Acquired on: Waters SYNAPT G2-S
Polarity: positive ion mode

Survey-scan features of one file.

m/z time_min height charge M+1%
149.0596 10.33 3.2e2 - -
145.0974 10.41 1.3e3 - -
209.1658 10.41 1.0e3 - -
283.0480 10.41 1.0e3 - -
158.0809 10.41 9.9e2 - -
247.1646 10.41 8.5e2 - -
206.1386 10.41 6.6e2 - -
297.2161 10.41 6.3e2 - -
506.2741 10.41 5.1e2 - -
429.2405 10.41 5.0e2 - -
293.1688 10.47 9.2e2 - -
144.1023 10.47 8.2e2 - -
222.1331 10.47 5.1e2 - -
268.9776 10.47 4.5e2 - -
250.8902 10.55 5.6e2 - -
528.8482 10.61 1.5e3 - -
499.8270 10.61 1.4e3 - -
438.9160 10.61 1.2e3 - -
568.8387 10.61 1.1e3 - -
423.2185 10.61 8.7e2 - -
332.8942 10.61 8.1e2 - -
438.8293 10.61 7.7e2 - -
146.9260 10.61 7.5e2 - -
698.7898 10.61 7.3e2 - -
192.1382 10.61 5.2e2 - -
372.8860 10.61 4.3e2 - -
832.8954 10.61 4.3e2 - -
271.1509 10.61 4.2e2 - -
398.8411 10.67 1.7e3 - -
186.9954 10.67 1.6e3 - -
292.9591 10.67 1.2e3 - -
398.9223 10.67 1.0e3 - -
502.8083 10.67 9.7e2 - -
379.1930 10.67 8.7e2 - -
568.7787 10.67 8.2e2 - -
376.1940 10.67 6.9e2 - -
610.7650 10.67 5.5e2 - -
203.1391 10.75 1.6e3 - -
283.0190 10.75 1.1e3 - -
393.2070 10.75 6.7e2 - -
493.3817 10.75 5.1e2 - -
337.1017 10.75 5.0e2 - -
292.8748 10.75 4.9e2 - -
164.9954 10.75 4.5e2 - -
473.3433 10.75 4.4e2 - -
364.1192 10.81 1.5e3 - -
173.0787 10.81 1.2e3 - -
365.2761 10.81 1.1e3 - -
359.2382 10.81 1.1e3 - -
613.1759 10.81 9.5e2 - -
441.2953 10.81 8.3e2 - -
800.2460 10.81 8.2e2 - -
215.1259 10.81 7.2e2 - -
218.1075 10.81 5.8e2 - -
297.0447 10.81 3.6e2 - -
413.2645 10.89 1.6e3 - -
178.0585 10.89 1.4e3 - -
335.1248 10.89 1.2e3 - -
225.0334 10.89 9.0e2 - -
414.2677 10.89 7.3e2 - -
283.0445 10.89 7.1e2 - -
315.1770 10.89 6.0e2 - -
306.3051 10.89 5.6e2 - -
429.3155 10.89 4.3e2 - -
329.1926 10.89 4.0e2 - -
305.1563 10.94 1.3e3 - -
349.1818 10.94 7.8e2 - -
393.2964 10.94 7.8e2 - -
335.1661 10.94 7.7e2 - -
837.2453 10.94 7.1e2 - -
139.1231 10.94 4.2e2 - -
467.2435 11.02 8.3e2 - -
195.1126 11.02 6.8e2 - -
326.9639 11.02 5.9e2 - -
838.2304 11.02 5.3e2 - -
331.2086 11.08 1.6e3 - -
371.0634 11.08 6.2e2 - -
209.2020 11.08 5.6e2 - -
267.0090 11.08 5.4e2 - -
365.1368 11.08 4.9e2 - -
343.0137 11.08 4.1e2 - -
181.1328 11.08 3.1e2 - -
209.1646 11.14 9.4e2 - -
745.3741 11.14 9.2e2 2 80
323.1955 11.14 8.7e2 - -
734.3855 11.14 7.3e2 - -
178.1436 11.14 6.2e2 - -
248.1610 11.14 5.8e2 - -
801.2358 11.14 4.8e2 - -
261.1091 11.14 4.3e2 - -
459.4733 11.14 3.6e2 - -
233.1630 11.14 3.4e2 - -
340.1597 11.22 1.4e3 - -
280.0949 11.22 7.7e2 - -
430.0864 11.22 5.4e2 - -
332.1821 11.22 5.1e2 - -
477.2993 11.22 4.4e2 - -
399.2478 11.22 4.2e2 - -
242.2844 11.22 3.6e2 - -
179.0348 11.22 3.2e2 - -
